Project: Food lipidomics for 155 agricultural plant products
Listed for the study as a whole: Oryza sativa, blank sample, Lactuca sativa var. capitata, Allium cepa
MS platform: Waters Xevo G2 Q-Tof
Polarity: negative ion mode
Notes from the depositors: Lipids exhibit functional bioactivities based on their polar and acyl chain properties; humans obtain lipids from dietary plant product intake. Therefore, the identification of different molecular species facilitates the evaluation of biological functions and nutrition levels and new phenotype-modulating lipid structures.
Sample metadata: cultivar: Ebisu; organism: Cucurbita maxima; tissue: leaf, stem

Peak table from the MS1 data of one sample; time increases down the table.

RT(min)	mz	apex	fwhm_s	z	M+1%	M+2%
1.74	195.810	4.1e2	6	-	-	-
1.75	324.714	2.6e2	3	-	-	-
1.76	189.860	3.4e2	8	-	-	-
1.76	164.835	2.7e2	6	-	-	-
1.77	348.298	3.6e2	2	-	-	-
1.77	137.009	3.0e2	3	-	-	-
1.79	132.867	2.9e2	6	-	-	-
1.79	137.033	2.3e2	7	-	-	-
1.82	482.267	3.5e2	5	-	-	-
1.85	180.902	3.0e2	5	-	-	-
1.86	197.805	7.4e2	4	-	-	-
1.86	669.449	5.1e2	4	-	-	-
1.86	142.882	2.3e2	4	-	-	-
1.87	210.948	5.8e2	2	-	-	-
1.87	195.813	4.2e2	2	-	-	-
1.87	541.322	5.9e2	2	-	-	-
1.88	322.708	5.1e2	5	-	-	-
1.88	320.716	3.9e2	2	-	-	-
1.89	206.972	3.9e2	4	-	-	-
1.90	476.121	7.5e2	3	-	-	-
1.90	257.820	7.2e2	2	-	-	-
1.90	197.806	7.0e2	3	-	-	-
1.90	363.271	6.9e2	2	-	-	-
1.90	134.861	4.6e2	4	-	-	-
1.90	480.308	2.8e2	3	-	-	-
1.90	134.869	5.1e2	2	-	-	-
1.90	374.313	4.5e2	3	-	-	-
1.91	221.843	5.3e2	9	-	-	-
1.91	195.804	5.3e2	2	-	-	-
1.91	693.455	3.3e2	2	-	-	-
1.92	540.321	8.0e2	2	-	-	-
1.92	412.281	5.6e2	4	-	-	-
1.92	671.457	2.3e2	1	-	-	-
1.92	195.813	5.4e2	3	-	-	-
1.92	412.286	6.6e2	3	-	-	-
1.92	199.805	3.0e2	4	-	-	-
1.93	189.861	4.1e2	3	-	-	-
1.93	566.344	2.8e2	4	-	-	-
1.93	187.863	7.2e2	4	-	-	-
1.93	199.811	3.3e2	1	-	-	-
